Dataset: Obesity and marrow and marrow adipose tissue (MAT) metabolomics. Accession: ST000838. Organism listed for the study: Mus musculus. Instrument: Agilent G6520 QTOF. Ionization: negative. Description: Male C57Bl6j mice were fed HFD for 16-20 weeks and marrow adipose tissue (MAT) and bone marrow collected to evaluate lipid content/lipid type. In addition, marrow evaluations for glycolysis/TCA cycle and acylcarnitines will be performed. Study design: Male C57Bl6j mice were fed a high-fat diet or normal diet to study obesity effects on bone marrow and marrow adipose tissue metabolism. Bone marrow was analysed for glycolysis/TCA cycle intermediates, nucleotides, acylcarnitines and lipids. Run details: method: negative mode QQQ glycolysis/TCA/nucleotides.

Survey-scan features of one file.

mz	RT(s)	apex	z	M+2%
160.841	1544	6.2e2	-	-
155.947	1544	5.5e2	-	-
578.821	1544	4.3e2	-	-
503.281	1545	6.6e2	-	-
136.936	1545	4.1e2	-	-
162.839	1545	3.9e2	-	-
473.846	1545	3.6e2	-	-
313.905	1553	4.7e2	-	-
489.278	1553	3.3e2	-	-
259.925	1556	4.6e2	-	-
412.826	1558	7.7e2	-	-
463.263	1559	3.3e2	-	-
294.887	1560	7.3e2	-	-
209.935	1560	5.9e2	-	-
191.020	1560	3.9e2	-	-
440.875	1562	4.3e2	-	-
162.837	1562	3.9e2	-	-
249.032	1567	5.2e2	-	-
490.807	1567	4.8e2	-	-
259.919	1567	4.8e2	-	-
128.036	1571	8.7e2	-	-
294.892	1571	7.8e2	-	-
257.927	1571	6.9e2	-	-
160.843	1571	6.7e2	-	-
535.810	1571	5.3e2	-	-
353.858	1571	4.7e2	-	-
372.867	1572	6.4e2	-	-
346.876	1572	4.7e2	-	-
281.248	1572	4.6e2	-	-
283.267	1576	7.0e2	-	-
490.805	1576	4.8e2	-	-
174.958	1582	7.0e2	-	-
395.866	1588	5.0e2	-	-
291.087	1588	4.0e2	-	-
463.270	1589	7.8e2	-	-
257.925	1589	6.8e2	-	-
290.908	1589	6.5e2	-	-
488.285	1589	6.5e2	-	-
475.846	1589	5.7e2	-	-
476.840	1589	3.9e2	-	-
395.870	1590	7.4e2	-	-
442.869	1590	6.4e2	-	-
332.919	1590	5.7e2	-	-
367.887	1590	3.3e2	-	-
257.929	1599	4.7e2	-	-
476.846	1599	3.8e2	-	-
338.899	1600	8.2e2	-	-
397.868	1600	7.7e2	-	-
259.920	1600	4.7e2	-	-
430.835	1600	3.7e2	-	-
276.935	1600	3.3e2	-	-
488.288	1601	7.8e2	-	-
284.270	1601	5.7e2	-	-
472.259	1601	4.4e2	-	-
504.307	1602	5.7e2	-	-
398.864	1602	4.3e2	-	-
325.019	1605	5.5e2	-	-
671.340	1606	4.2e2	-	-
444.866	1607	4.4e2	-	-
260.923	1607	3.7e2	-	-
371.872	1608	5.7e2	-	-
313.908	1608	5.5e2	-	-
268.904	1609	7.1e2	-	-
270.899	1611	4.6e2	-	-
515.282	1612	6.5e2	-	-
430.838	1613	4.6e2	-	-
233.062	1613	3.9e2	-	-
474.270	1613	3.8e2	-	-
435.287	1613	3.8e2	-	-
474.844	1615	8.5e2	-	-
517.276	1615	7.0e2	-	-
94.981	1615	6.8e2	-	-
156.945	1615	4.0e2	-	-
514.299	1616	3.6e2	-	-
527.281	1617	4.6e2	-	-
477.268	1618	5.8e2	-	-
420.226	1618	3.8e2	-	-
579.328	1618	3.5e2	-	-
168.991	1619	4.5e2	-	-
419.275	1619	3.3e2	-	-
249.115	1620	6.9e2	-	-
673.348	1620	4.4e2	-	-
276.935	1620	3.7e2	-	-
418.232	1621	8.1e2	-	-
464.272	1621	6.7e2	-	-
259.927	1621	5.3e2	-	-
546.312	1621	4.4e2	-	-
398.862	1621	4.2e2	-	-
335.904	1622	8.6e2	-	-
517.284	1622	6.3e2	-	-
116.074	1622	4.2e2	-	-
460.232	1622	4.2e2	-	-
477.272	1623	6.2e2	-	-
681.345	1623	6.1e2	-	-
637.335	1623	6.0e2	-	-
253.022	1623	5.7e2	-	-
233.063	1623	5.7e2	-	-
358.158	1623	4.0e2	-	-
235.925	1623	3.9e2	-	-
434.301	1624	8.0e2	-	-
257.927	1624	7.4e2	-	-
447.274	1624	6.7e2	-	-
532.315	1624	6.5e2	-	-
394.978	1624	5.4e2	-	-
500.273	1624	5.2e2	-	-
435.283	1624	5.1e2	-	-
579.335	1624	5.0e2	-	-
486.266	1624	4.8e2	-	-
665.337	1624	4.4e2	-	-
456.836	1624	3.7e2	-	-
663.347	1625	7.4e2	-	-
491.271	1625	6.6e2	-	-
416.266	1625	5.1e2	-	-
538.963	1625	4.1e2	-	-
297.824	1625	3.0e2	-	-
180.992	1626	5.6e2	-	-
395.873	1626	4.9e2	-	-
199.172	1626	4.3e2	-	-
697.354	1627	5.6e2	-	-
460.239	1627	4.6e2	-	-
617.353	1627	4.4e2	-	-
494.969	1627	4.2e2	-	-
290.909	1628	6.9e2	-	-
474.849	1628	5.3e2	-	-
341.034	1628	4.8e2	-	-
675.345	1628	3.1e2	-	-
531.307	1629	7.7e2	-	-
727.363	1629	5.2e2	-	-
326.025	1629	5.2e2	-	-
671.332	1629	4.4e2	-	-
661.373	1629	4.2e2	-	-
499.282	1630	7.1e2	-	-
398.865	1630	4.0e2	-	-
639.315	1630	3.8e2	-	-
511.290	1630	3.6e2	-	-
588.963	1631	5.0e2	-	-
445.237	1631	4.8e2	-	-
637.345	1632	6.0e2	-	-
419.221	1632	4.8e2	-	-
260.917	1632	4.6e2	-	-
291.099	1632	4.1e2	-	-
480.972	1632	3.9e2	-	-
617.343	1632	3.4e2	-	-
348.875	1633	7.3e2	-	-
180.990	1633	5.9e2	-	-
309.103	1633	5.7e2	-	-
390.259	1634	5.5e2	-	-
116.073	1634	4.1e2	-	-
729.365	1634	3.9e2	-	-
683.341	1634	3.6e2	-	-
682.344	1634	3.3e2	-	-
505.283	1635	8.5e2	-	-
155.947	1635	7.4e2	-	-
130.993	1635	6.9e2	-	-
579.335	1635	5.6e2	-	-
581.366	1635	5.1e2	-	-
416.272	1635	4.8e2	-	-
519.277	1635	4.2e2	-	-
423.231	1635	3.4e2	-	-
289.912	1636	8.6e2	-	-
199.806	1636	8.0e2	-	-
449.294	1636	7.3e2	-	-
472.251	1636	6.7e2	-	-
671.339	1636	6.5e2	-	-
261.062	1636	4.8e2	-	-
527.282	1636	4.6e2	-	-
506.303	1636	4.2e2	-	-
272.888	1636	3.6e2	-	-
460.232	1636	3.5e2	-	-
474.263	1637	6.5e2	-	-
591.335	1637	6.2e2	-	-
459.308	1637	5.5e2	-	-
403.001	1637	5.4e2	-	-
214.915	1637	5.2e2	-	-
476.324	1637	5.0e2	-	-
314.908	1638	7.8e2	-	-
248.046	1638	3.4e2	-	-
517.285	1639	8.6e2	-	-
352.857	1639	5.6e2	-	-
605.347	1639	5.0e2	-	-
164.837	1640	6.1e2	-	-
485.271	1640	5.3e2	-	-
446.242	1641	8.4e2	-	-
171.138	1641	5.2e2	-	-
358.157	1641	4.8e2	-	-
545.303	1641	4.0e2	-	-
486.259	1642	6.9e2	-	-
673.343	1643	4.5e2	-	-
332.137	1643	3.8e2	-	-
294.892	1644	7.6e2	-	-
516.294	1644	4.8e2	-	-
352.861	1645	7.4e2	-	-
309.103	1645	4.4e2	-	-
477.267	1646	5.0e2	-	-
444.867	1646	4.3e2	-	-
156.946	1646	4.3e2	-	-
502.271	1647	7.6e2	-	-
269.250	1647	6.6e2	-	-
338.898	1647	6.5e2	-	-
390.254	1647	5.8e2	-	-
